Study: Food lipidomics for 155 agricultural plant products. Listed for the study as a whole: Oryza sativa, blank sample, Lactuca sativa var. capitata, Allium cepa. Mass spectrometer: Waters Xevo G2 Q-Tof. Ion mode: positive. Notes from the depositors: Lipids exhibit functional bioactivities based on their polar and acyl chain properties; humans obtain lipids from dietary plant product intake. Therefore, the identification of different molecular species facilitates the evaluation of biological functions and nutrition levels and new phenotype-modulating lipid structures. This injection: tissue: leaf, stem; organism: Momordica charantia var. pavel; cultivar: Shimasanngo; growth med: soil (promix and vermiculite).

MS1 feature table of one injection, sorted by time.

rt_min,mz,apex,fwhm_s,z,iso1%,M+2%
11.29,450.3561,3.7e2,2,-,-,-
11.30,170.1515,3.4e2,2,-,-,-
11.30,190.9588,9.9e2,6,-,-,-
11.30,392.2845,5.6e2,3,-,-,-
11.30,758.5539,4.6e2,1,-,-,-
11.30,207.1606,3.7e2,6,-,-,-
11.31,872.5676,4.9e2,3,-,-,-
11.32,149.0236,1.1e3,12,-,-,-
11.32,139.1225,4.3e2,4,-,-,-
11.32,338.3394,4.2e2,4,-,-,-
11.32,142.1223,5.1e2,7,-,-,-
11.32,671.4642,4.2e2,3,-,-,-
11.32,716.5331,3.4e2,3,-,-,-
11.33,171.1509,5.7e2,3,-,-,-
11.33,188.9597,8.6e2,11,-,-,-
11.33,199.1719,5.2e2,4,-,-,-
11.33,714.5062,5.7e2,2,-,-,-
11.34,170.1291,1.6e3,8,-,-,-
11.34,778.5398,6.2e2,2,-,-,-
11.34,756.5484,5.3e2,2,-,-,-
11.34,693.4504,4.5e2,3,-,-,-
11.34,118.0868,3.4e2,4,-,-,-
11.34,147.9341,7.8e2,3,-,-,-
11.34,690.5036,6.9e2,4,-,-,-
11.34,1321.1335,5.8e2,4,-,-,-
11.34,427.3861,5.6e2,2,-,-,-
11.35,111.0886,1.0e3,3,-,-,-
11.35,893.5621,6.4e2,2,-,-,-
11.35,1246.0449,5.1e2,3,-,-,-
11.35,1247.0634,3.3e2,2,-,-,-
11.36,893.5308,4.0e2,4,-,-,-
11.36,872.5790,4.0e2,4,-,-,-
11.36,171.1464,4.0e2,2,-,-,-
11.36,894.5433,4.9e2,1,-,-,-
11.36,1322.1583,4.7e2,3,-,-,-
11.36,129.1042,4.4e2,5,-,-,-
11.37,301.2164,4.6e2,4,-,-,-
11.37,183.1502,8.2e2,12,-,-,-
11.37,714.5174,6.2e2,2,-,-,-
11.37,125.1108,5.1e2,6,-,-,-
11.37,156.1375,4.2e2,6,-,-,-
11.38,219.1728,3.3e2,2,-,-,-
11.38,279.1577,4.7e2,2,-,-,-
11.39,392.2873,6.0e2,4,-,-,-
11.39,338.3386,4.3e2,5,-,-,-
11.39,427.3649,4.2e2,2,-,-,-
11.39,688.4766,6.1e2,5,-,-,-
11.39,190.9565,4.9e2,2,-,-,-
11.39,695.4670,4.8e2,5,-,-,-
11.39,199.1783,4.2e2,2,-,-,-
11.39,158.1537,3.6e2,4,-,-,-
11.40,147.9299,1.1e3,4,-,-,-
11.40,714.5072,4.6e2,1,-,-,-
11.40,409.3895,3.9e2,4,-,-,-
11.40,151.1248,5.5e2,6,-,-,-
11.40,155.1161,4.9e2,3,-,-,-
11.40,170.1559,3.4e2,4,-,-,-
11.40,427.3756,7.3e2,3,-,-,-
11.40,1246.0343,3.7e2,1,-,-,-
11.40,450.3613,3.4e2,2,-,-,-
11.41,190.9601,7.7e2,2,-,-,-
11.41,894.5533,6.5e2,2,-,-,-
11.41,1321.1237,5.8e2,3,1,105,-
11.42,716.5205,4.7e2,3,-,-,-
11.43,871.5736,1.1e3,10,-,-,-
11.44,149.0218,1.0e3,1,-,-,-
11.44,188.9570,8.7e2,4,-,-,-
11.44,199.1677,4.5e2,1,-,-,-
11.44,151.1196,4.5e2,2,-,-,-
11.44,450.3517,5.3e2,3,-,-,-
11.44,167.0372,5.1e2,2,-,-,-
11.44,301.2092,4.9e2,2,-,-,-
11.44,427.3816,4.4e2,3,-,-,-
11.44,279.1590,4.3e2,3,-,-,-
11.44,207.1570,6.1e2,1,-,-,-
11.44,712.4936,4.9e2,8,-,-,-
11.45,139.1216,5.6e2,3,-,-,-
11.45,714.5111,4.8e2,4,-,-,-
11.45,137.1000,4.0e2,2,-,-,-
11.46,190.9561,9.6e2,2,-,-,-
11.46,427.3718,5.0e2,3,-,-,-
11.46,690.4997,4.9e2,3,-,-,-
11.46,688.4907,8.1e2,5,-,-,-
11.46,392.2845,4.1e2,1,-,-,-
11.46,758.5724,4.0e2,2,-,-,-
11.47,199.1731,6.1e2,1,-,-,-
11.47,690.5078,6.4e2,10,-,-,-
11.47,151.1243,4.5e2,4,-,-,-
11.48,756.5562,4.9e2,2,-,-,-
11.48,891.8953,3.9e2,3,-,-,-
11.48,536.4374,5.7e2,2,-,-,-
11.48,185.1167,4.6e2,1,-,-,-
11.48,207.1662,3.7e2,2,-,-,-
11.48,710.4840,3.3e2,1,-,-,-
11.49,183.1445,7.3e2,2,-,-,-
11.49,171.1488,6.5e2,4,-,-,-
11.49,137.1061,3.8e2,2,-,-,-
11.49,413.2669,3.3e2,2,-,-,-
11.49,188.9573,8.1e2,4,-,-,-
11.49,139.1267,5.3e2,2,-,-,-
11.49,102.0927,3.5e2,2,-,-,-
11.50,893.5403,7.5e2,3,-,-,-
11.51,149.0244,8.7e2,6,-,-,-
11.51,695.4555,3.7e2,2,-,-,-
11.51,129.1004,5.6e2,2,-,-,-
11.51,139.1206,4.6e2,2,-,-,-
11.51,872.5967,6.0e2,2,-,-,-
11.51,155.1189,5.7e2,4,-,-,-
11.51,871.5924,5.6e2,2,-,-,-
11.51,894.5385,4.1e2,8,-,-,-
11.52,183.1501,9.4e2,10,-,-,-
11.52,1196.1354,3.7e2,3,-,-,-
11.52,167.0355,3.4e2,2,-,-,-
11.52,427.3800,6.1e2,3,-,-,-
11.52,450.3609,4.1e2,3,-,-,-
11.52,693.4379,3.4e2,4,-,-,-
11.53,156.1389,3.9e2,7,-,-,-
11.54,188.9602,7.0e2,5,-,-,-
11.54,199.1688,4.6e2,4,-,-,-
11.54,893.5190,5.9e2,3,-,-,-
11.55,207.1576,4.1e2,4,-,-,-
11.56,112.1133,3.5e2,3,-,-,-
11.56,688.4684,3.3e2,3,1,52,-
11.56,301.2163,4.7e2,4,-,-,-
11.56,778.5428,3.8e2,2,-,-,-
11.56,137.1033,3.4e2,4,-,-,-
11.56,114.0892,6.2e2,4,-,-,-
11.57,188.9576,8.9e2,5,-,-,-
11.58,450.3526,4.2e2,3,-,-,-
11.59,688.4916,6.7e2,3,-,-,-
11.59,714.5063,4.7e2,5,-,-,-
11.59,895.5543,4.5e2,2,-,-,-
11.59,942.8873,3.5e2,2,-,-,-
11.60,427.3713,5.9e2,3,-,-,-
11.60,756.5452,3.9e2,3,-,-,-
11.60,871.5662,7.8e2,3,-,-,-
11.60,207.1606,4.0e2,4,-,-,-
11.60,427.3900,3.3e2,2,-,-,-
11.61,713.5015,3.3e2,2,-,-,-
11.62,125.1080,7.3e2,7,-,-,-
11.63,392.2906,5.9e2,2,-,-,-
11.63,873.5826,5.0e2,2,-,-,-
11.63,170.1546,4.2e2,2,-,-,-
11.63,149.9306,1.1e3,10,-,-,-
11.63,149.0251,7.6e2,3,-,-,-
11.63,279.1601,5.2e2,5,-,-,-
11.65,129.1044,7.4e2,3,-,-,-
11.65,689.4908,3.7e2,4,-,-,-
11.65,688.4986,9.7e2,7,-,-,-
11.65,139.1229,6.1e2,5,-,-,-
11.65,156.1357,4.4e2,3,-,-,-
11.65,199.1697,4.1e2,1,-,-,-
11.66,149.9335,7.4e2,3,-,-,-
11.66,536.4350,7.4e2,1,-,-,-
11.66,893.5565,5.4e2,5,1,71,-
11.66,450.3491,3.8e2,2,-,-,-
11.66,872.5696,3.6e2,3,-,-,-
11.67,714.5110,6.3e2,2,-,-,-
11.67,151.1218,5.8e2,4,-,-,-
11.68,392.2852,4.7e2,2,-,-,-
11.68,149.0251,8.8e2,2,-,-,-
11.69,170.1313,1.0e3,2,-,-,-
11.69,712.4870,6.5e2,1,-,-,-
11.69,156.1416,4.8e2,3,-,-,-
11.69,207.1541,3.9e2,2,-,-,-
11.70,413.2712,5.0e2,2,-,-,-
11.70,689.5031,3.9e2,4,-,-,-
11.70,695.4565,3.6e2,5,-,-,-
11.70,871.5657,6.2e2,2,-,-,-
11.70,301.2140,5.3e2,7,-,-,-
11.70,690.5249,3.3e2,2,-,-,-
11.71,169.1310,1.4e3,2,-,-,-
11.71,129.0994,8.8e2,3,-,-,-
11.71,142.1217,6.1e2,3,-,-,-
11.71,427.3737,5.1e2,1,-,-,-
11.71,158.1541,4.4e2,6,-,-,-
11.71,151.1216,7.4e2,3,-,-,-
11.71,712.5059,5.5e2,3,-,-,-
11.71,895.5438,3.3e2,1,-,-,-
11.72,149.0226,8.4e2,8,-,-,-
11.72,114.0914,7.7e2,14,-,-,-
11.72,893.5207,4.2e2,3,-,-,-
11.72,279.1601,4.7e2,3,-,-,-
11.73,155.1145,4.5e2,3,-,-,-
11.73,450.3495,3.4e2,2,-,-,-
11.73,171.1479,8.1e2,4,-,-,-
11.73,129.1031,6.4e2,2,-,-,-
11.73,207.1621,3.7e2,4,-,-,-
11.74,190.9581,8.6e2,8,-,-,-
11.74,392.2885,6.2e2,4,-,-,-
11.74,693.4450,3.4e2,1,-,-,-
11.74,688.4723,4.9e2,2,-,-,-
11.75,207.1567,4.3e2,4,-,-,-
11.75,156.1368,5.5e2,2,-,-,-
11.75,205.0846,3.9e2,2,-,-,-
11.76,690.5056,6.8e2,3,-,-,-
11.76,125.1100,6.0e2,2,-,-,-
11.77,149.9308,8.4e2,7,-,-,-
11.77,427.3795,5.9e2,8,-,-,-
11.77,171.1356,3.9e2,3,-,-,-
11.77,688.4919,1.0e3,8,-,-,-
11.77,118.0854,3.5e2,3,-,-,-
11.78,871.5716,7.7e2,10,-,-,-
11.78,712.4901,4.3e2,2,-,-,-
11.79,688.5069,7.5e2,3,-,-,-
11.79,190.9583,7.6e2,4,-,-,-
11.79,894.5447,3.8e2,5,-,-,-
11.80,142.1210,5.5e2,2,-,-,-
11.80,129.1001,5.5e2,3,-,-,-
11.81,279.1578,6.0e2,3,-,-,-
11.81,450.3541,5.1e2,2,-,-,-
11.81,690.5275,4.1e2,4,-,-,-
11.82,155.1178,6.4e2,4,-,-,-
11.82,893.5435,5.7e2,3,-,-,-
11.82,279.1507,3.7e2,3,-,-,-
11.83,139.1211,5.7e2,2,-,-,-
11.83,170.1366,5.1e2,2,-,-,-
11.83,712.5051,5.0e2,3,1,64,-
11.83,170.1550,3.9e2,9,-,-,-
11.83,758.5778,4.1e2,2,-,-,-
11.84,149.0252,8.7e2,3,-,-,-
11.84,450.3585,4.4e2,3,-,-,-
11.84,872.5724,5.3e2,3,-,-,-
11.84,121.1212,4.2e2,1,-,-,-
11.84,199.1678,3.6e2,4,-,-,-
11.85,688.4945,1.0e3,4,-,-,-
11.85,301.2207,4.2e2,2,-,-,-
11.85,129.1026,4.6e2,3,-,-,-
11.85,139.1255,4.0e2,2,-,-,-
11.86,392.2839,5.6e2,5,-,-,-
11.86,713.5235,3.8e2,2,-,-,-
11.86,427.3697,3.5e2,2,-,-,-
11.87,183.1532,6.1e2,3,-,-,-
11.87,716.5189,5.1e2,3,-,-,-
11.87,894.5323,4.3e2,2,-,-,-
11.87,893.5560,3.7e2,2,-,-,-
11.87,873.5719,3.7e2,1,-,-,-
11.87,213.1495,3.7e2,2,-,-,-
11.87,714.5128,4.5e2,5,-,-,-
11.87,710.4700,4.0e2,2,-,-,-
11.87,190.9568,7.7e2,5,-,-,-
11.88,279.1588,4.7e2,8,-,-,-
11.88,219.1748,3.3e2,2,-,-,-
11.88,690.5012,7.0e2,4,-,-,-
11.88,183.1420,6.5e2,3,-,-,-
11.88,301.2121,4.8e2,3,-,-,-
11.89,128.1063,1.1e3,8,-,-,-
11.89,129.1055,4.2e2,2,-,-,-
11.89,199.1724,4.3e2,3,-,-,-
11.90,183.1487,1.0e3,5,-,-,-
11.90,151.1266,5.9e2,2,-,-,-
11.90,756.5455,5.0e2,1,-,-,-
11.91,712.4962,4.2e2,4,-,-,-
11.91,251.1873,3.5e2,4,-,-,-
11.91,756.5611,4.9e2,3,-,-,-
11.92,427.3768,5.7e2,6,-,-,-
11.92,139.1216,5.3e2,4,-,-,-
11.92,893.5268,3.7e2,3,-,-,-
11.93,688.4921,9.1e2,3,-,-,-
11.93,129.1034,4.5e2,3,-,-,-
11.93,536.4384,5.5e2,5,-,-,-
11.94,693.4495,7.4e2,2,-,-,-
11.94,894.5440,5.3e2,5,-,-,-
11.95,691.5315,3.7e2,2,-,-,-
11.95,779.5611,3.5e2,2,-,-,-
11.95,714.5259,3.6e2,2,-,-,-
11.96,689.5046,4.3e2,3,-,-,-
11.96,111.0917,1.3e3,32,-,-,-
11.96,188.9587,8.5e2,4,-,-,-
11.96,114.0921,6.6e2,5,-,-,-
11.96,207.1598,5.2e2,4,-,-,-
11.96,158.1546,3.5e2,2,-,-,-
11.96,190.9610,6.3e2,2,-,-,-
11.96,151.1191,4.5e2,1,-,-,-
11.97,183.1507,8.7e2,3,-,-,-
11.97,125.1071,6.7e2,10,-,-,-
11.97,450.3564,6.0e2,4,-,-,-
11.97,712.4867,5.0e2,7,-,-,-
11.97,171.1513,4.8e2,6,-,-,-
11.97,893.5604,3.7e2,3,-,-,-
11.98,139.1246,5.3e2,6,-,-,-
11.98,207.1537,5.3e2,1,-,-,-
11.98,279.1637,4.3e2,2,-,-,-
12.00,147.9245,8.2e2,3,-,-,-
12.00,714.5120,7.1e2,2,1,36,-
12.00,198.1566,3.8e2,3,-,-,-
12.00,217.1017,3.4e2,3,-,-,-
12.00,199.1717,4.3e2,3,-,-,-
12.00,172.1695,3.7e2,1,-,-,-
12.00,690.5017,6.9e2,5,-,-,-
12.01,149.9322,8.3e2,2,-,-,-
12.01,688.4900,8.1e2,2,-,-,-
12.01,128.1094,7.5e2,2,-,-,-
12.01,716.5189,3.6e2,6,-,-,-
12.01,149.9275,8.0e2,3,-,-,-
12.01,149.0201,6.3e2,2,-,-,-
12.01,129.1018,5.8e2,6,-,-,-
12.01,712.4952,4.9e2,2,-,-,-
12.02,190.9629,6.4e2,2,-,-,-
12.02,872.5711,5.4e2,6,-,-,-
12.02,693.4550,3.9e2,1,1,47,-
12.02,893.5442,5.8e2,12,-,-,-
12.02,536.4363,5.2e2,3,-,-,-
12.02,171.1439,4.7e2,2,-,-,-
12.02,156.1402,4.4e2,3,-,-,-
12.02,207.1613,4.2e2,3,-,-,-
12.03,171.1496,5.1e2,8,-,-,-
12.03,710.4680,4.7e2,3,-,-,-
12.03,894.5617,4.0e2,2,-,-,-
12.03,871.5726,6.9e2,4,-,-,-
12.03,893.5290,5.7e2,4,-,-,-
12.03,167.0324,4.1e2,4,-,-,-
12.03,129.1050,3.5e2,2,-,-,-
12.04,756.5544,4.3e2,7,-,-,-
12.04,118.0865,3.4e2,6,-,-,-
12.04,392.2915,5.5e2,3,-,-,-
12.04,689.4948,5.1e2,5,-,-,-
12.04,151.1254,3.5e2,2,-,-,-
12.05,185.1141,3.3e2,2,-,-,-
12.05,691.5162,3.3e2,1,-,-,-
12.06,279.1629,4.6e2,1,-,-,-
12.06,149.0236,1.4e3,2,-,-,-
12.06,188.9564,9.9e2,3,-,-,-
12.06,714.5064,4.2e2,3,-,-,-
12.07,688.5009,7.8e2,3,-,-,-
12.07,118.0841,5.3e2,2,-,-,-
12.07,536.4433,3.9e2,2,-,-,-
12.09,149.9310,1.2e3,2,-,-,-
12.09,170.1325,1.0e3,2,-,-,-
12.09,450.3540,4.1e2,5,-,-,-
12.09,183.1482,8.6e2,9,-,-,-
12.10,156.1365,3.8e2,1,-,-,-
12.10,688.4898,9.5e2,9,-,-,-
12.10,170.1540,3.7e2,3,-,-,-
12.10,872.6080,3.3e2,3,-,-,-
12.10,871.5634,9.1e2,4,-,-,-
12.10,301.2178,4.8e2,2,-,-,-
12.10,199.1678,4.1e2,10,-,-,-
12.11,147.9286,8.6e2,2,-,-,-
12.11,536.4326,4.8e2,4,1,41,-
12.11,139.0437,3.8e2,2,-,-,-
12.11,147.9324,1.0e3,3,-,-,-
12.11,190.9585,6.7e2,5,-,-,-
12.11,714.4933,3.9e2,5,-,-,-
12.11,156.1400,3.6e2,2,-,-,-
12.12,155.1180,9.6e2,1,-,-,-
12.12,712.4936,4.4e2,6,-,-,-
12.12,717.4472,3.6e2,5,-,-,-
12.12,690.5076,6.3e2,7,-,-,-
12.12,158.1539,5.8e2,1,-,-,-
12.12,151.1244,3.9e2,2,-,-,-
12.12,167.0378,3.9e2,2,-,-,-
12.12,279.1682,3.6e2,2,-,-,-
12.13,137.1079,4.3e2,2,-,-,-
12.13,693.4452,3.7e2,3,-,-,-
12.13,872.5601,7.4e2,3,-,-,-
12.13,151.1214,6.8e2,1,-,-,-
12.14,114.0911,7.9e2,16,-,-,-
12.14,895.5514,3.5e2,1,-,-,-
12.15,129.1024,5.5e2,4,-,-,-
12.15,118.0845,3.9e2,3,-,-,-
12.16,147.9287,1.1e3,1,-,-,-
12.16,170.1555,4.9e2,4,-,-,-
12.16,207.1607,4.3e2,3,-,-,-
12.16,918.9233,3.7e2,2,1,89,-
12.16,184.1466,3.6e2,2,-,-,-
12.17,188.9598,8.8e2,3,-,-,-
12.17,871.5839,5.1e2,2,-,-,-
12.17,689.4908,4.8e2,3,-,-,-
12.17,695.4604,4.5e2,5,-,-,-
12.18,712.4801,5.8e2,4,-,-,-
12.18,714.5108,4.1e2,4,1,44,-
12.18,894.5319,4.5e2,1,-,-,-
12.19,171.1466,8.7e2,5,-,-,-
12.19,918.9336,4.8e2,3,-,-,-
12.19,172.1688,3.4e2,3,-,-,-
12.19,716.5102,3.3e2,1,-,-,-
12.20,893.5339,8.7e2,2,-,-,-
12.20,690.5117,7.0e2,2,-,-,-
12.20,190.9559,6.6e2,2,-,-,-
12.20,155.1178,6.4e2,3,-,-,-
12.20,301.2122,5.2e2,2,-,-,-
12.20,171.1523,5.0e2,2,-,-,-
12.20,279.1602,6.3e2,2,-,-,-
12.20,151.1246,5.0e2,4,-,-,-
12.21,207.1564,5.4e2,2,-,-,-
12.21,871.5798,5.3e2,3,-,-,-
12.21,125.1069,7.6e2,3,-,-,-
12.21,190.9607,7.2e2,3,-,-,-
12.22,199.1725,4.3e2,3,-,-,-
12.23,671.4463,3.4e2,4,-,-,-
12.23,171.1297,3.3e2,3,-,-,-
12.23,167.0310,3.3e2,4,-,-,-
12.23,714.5141,6.3e2,3,-,-,-
12.24,690.5156,7.9e2,1,-,-,-
12.24,919.9240,7.0e2,3,-,-,-
12.24,871.5704,5.6e2,3,-,-,-
12.24,894.5664,5.4e2,2,-,-,-
12.24,427.3835,4.9e2,2,-,-,-
12.25,190.9579,8.4e2,4,-,-,-
